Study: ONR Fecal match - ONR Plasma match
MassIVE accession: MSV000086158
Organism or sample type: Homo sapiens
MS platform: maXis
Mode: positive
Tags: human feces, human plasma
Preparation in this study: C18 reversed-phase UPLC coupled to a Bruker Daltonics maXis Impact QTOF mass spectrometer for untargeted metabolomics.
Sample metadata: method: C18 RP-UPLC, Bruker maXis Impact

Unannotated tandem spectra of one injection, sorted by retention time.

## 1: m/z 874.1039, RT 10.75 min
621.4152	1
872.2342	1
872.5948	3
874.1029	100

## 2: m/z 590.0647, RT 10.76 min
95.0859	3
142.9385	13
197.0779	4
251.1224	2
271.1121	3
284.8130	2
310.3048	5
349.1779	3
356.0668	2
533.3050	3
587.4273	3
587.4739	3
587.5524	11
588.5495	5
590.0664	100

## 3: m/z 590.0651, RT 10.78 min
123.0378	2
142.9374	9
191.0726	2
193.0851	4
197.0763	3
237.1087	3
271.1152	3
310.3090	4
401.3121	2
438.2892	3
587.4656	3
587.5057	3
587.5487	12
588.4873	2
588.5550	6
590.0655	100

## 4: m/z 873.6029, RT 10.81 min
117.0906	1
157.1235	1
190.9032	1
233.1730	1
447.2929	1
505.3422	1
737.4955	1
873.6038	100

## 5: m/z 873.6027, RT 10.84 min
117.0942	1
175.1324	1
244.1650	1
389.2487	1
505.3368	1
563.3809	2
621.4150	1
679.4597	1
873.6023	100

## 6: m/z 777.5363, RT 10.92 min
355.0644	4
361.0254	2
381.1458	2
395.2400	2
443.2259	2
775.5722	3
777.5355	100

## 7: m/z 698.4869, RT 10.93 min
123.0386	4
137.0571	6
190.9039	7
191.9005	5
197.0796	6
209.0809	5
414.2963	6
694.4958	4
698.4871	100

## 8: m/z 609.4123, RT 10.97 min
99.0440	2
107.9691	4
137.0557	2
153.0565	2
164.9197	2
179.0703	2
209.0757	3
223.0924	2
235.1324	2
237.0770	2
237.1081	3
267.1213	2
308.2908	2
409.2681	2
467.3092	2
606.4227	2
607.0404	2
607.2929	2
607.3763	3
607.5276	2
609.4102	100

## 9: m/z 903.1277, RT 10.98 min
271.1147	2
699.4999	2
901.6045	3
903.1245	100

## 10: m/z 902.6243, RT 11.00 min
117.0940	2
175.1329	1
223.0975	1
389.2516	1
505.3274	1
563.3734	1
902.6251	100

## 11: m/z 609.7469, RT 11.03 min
107.9656	1
137.0595	1
181.0838	1
183.0594	1
195.1033	1
197.0744	1
209.0792	1
235.1304	1
280.2629	1
283.2593	1
297.1373	1
310.3077	1
355.0730	1
381.2486	1
409.2644	1
606.4144	1
607.3152	1
609.7470	100

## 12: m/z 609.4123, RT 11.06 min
80.9492	1
83.0864	1
107.9660	1
123.0426	1
195.0989	1
211.0902	1
308.2938	1
310.3115	1
380.2409	1
409.7705	1
438.2877	1
447.3003	1
563.3785	1
606.4267	1
607.3454	1
607.4611	1
607.5387	1
609.4128	100

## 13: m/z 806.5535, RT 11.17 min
123.0421	3
157.1226	5
197.0749	3
267.1315	3
806.5567	100

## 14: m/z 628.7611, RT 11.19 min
123.0409	3
137.0593	1
181.0842	2
184.8900	1
190.9027	1
197.0770	2
253.1413	2
279.1577	1
317.1685	4
325.1628	1
329.1528	2
331.2139	1
365.1690	2
409.2683	1
458.2014	1
513.2555	1
625.3976	2
628.7579	100

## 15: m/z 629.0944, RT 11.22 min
123.0406	2
181.0853	1
183.0633	2
190.9006	1
223.0662	1
254.1483	1
255.1202	1
281.1355	1
283.1167	1
293.1331	1
294.2185	1
307.1171	1
317.1702	8
409.2667	1
447.2947	1
623.2138	1
626.3123	2
626.4093	1
627.3229	1
627.5147	1
627.5545	1
629.0939	100

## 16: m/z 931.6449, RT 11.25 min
930.2332	1
930.6366	2
931.1381	1
931.2075	2
931.6440	100
931.7732	2

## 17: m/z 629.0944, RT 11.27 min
117.0890	1
251.1209	1
317.1778	1
389.2467	1
629.0941	100

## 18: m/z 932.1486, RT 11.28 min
930.6376	2
932.1465	100

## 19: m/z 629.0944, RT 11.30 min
438.2852	1
447.2922	1
505.3335	1
621.4242	1
629.0941	100

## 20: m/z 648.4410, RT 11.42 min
181.0829	3
251.1236	2
311.1255	2
343.2031	2
628.7607	4
629.0888	5
645.4872	3
646.4290	2
646.5027	2
648.4415	100

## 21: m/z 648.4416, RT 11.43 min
80.9480	2
123.0411	1
179.0679	1
197.0795	1
223.0930	2
237.1083	1
238.1152	1
253.1069	1
279.1555	1
283.1153	1
323.1461	1
327.1347	2
621.4416	1
628.7592	2
629.4319	2
645.4164	1
645.5012	1
648.4410	100

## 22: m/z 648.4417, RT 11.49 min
123.0385	1
132.9886	1
209.0816	1
329.1586	1
467.3127	1
505.3416	1
621.4222	1
645.4941	1
646.5259	1
648.4409	100

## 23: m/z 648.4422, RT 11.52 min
647.4392	2
647.7659	1
648.1065	86
648.2799	1
648.3321	1
648.4409	100
648.5846	1
648.6717	1
648.7758	60

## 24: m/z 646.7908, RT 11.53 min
117.0912	86
123.0443	46
193.0835	63
317.1774	58
380.2509	67
389.2457	99
409.2698	91
438.7879	61
447.2944	100
467.3085	58
496.3280	88
505.3308	99
563.3777	46
621.4155	75
643.5773	54
646.7944	66

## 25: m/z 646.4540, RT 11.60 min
265.1037	38
293.1307	33
331.2068	59
351.2271	37
389.2538	44
400.2587	33
409.2715	100
438.2863	52
447.2930	95
467.3102	47
505.3331	42
525.8513	34
563.3749	52
585.4505	36
621.4354	52
643.4152	37
643.4660	62
643.6078	35

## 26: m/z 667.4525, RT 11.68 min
129.9883	2
147.0062	2
184.8860	2
195.0976	2
221.1152	3
237.1122	2
265.1058	3
279.1220	3
292.1918	2
295.1154	2
311.2957	5
312.1501	2
317.1271	2
648.1031	15
648.4432	18
648.7744	8
649.1182	3
664.4431	3
665.4328	3
665.5764	3
667.4557	100

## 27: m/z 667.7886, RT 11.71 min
175.1356	1
195.0990	2
209.0762	1
223.0962	1
226.9499	1
237.1136	1
249.1453	1
295.1533	1
304.9873	1
311.2930	2
367.2102	1
438.2965	1
648.1069	5
648.4438	4
648.7776	2
665.3815	1
665.4606	2
665.5717	2
667.7885	100

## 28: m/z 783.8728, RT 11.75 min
80.9482	4
107.9659	8
158.9652	4
221.1142	4
235.1272	4
253.1047	4
396.9915	4
760.8600	4
781.1954	7
781.5029	5
783.8746	100

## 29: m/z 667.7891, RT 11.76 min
216.9223	1
226.9477	1
251.1245	1
311.2964	1
467.3110	1
621.4091	1
648.1098	1
665.5233	1
665.5688	1
667.7891	100

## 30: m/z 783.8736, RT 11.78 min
132.9870	3
137.0578	5
175.0339	3
226.9503	3
238.1115	4
265.1027	3
279.1272	3
311.1392	3
397.1903	4
782.1927	3
783.8724	100
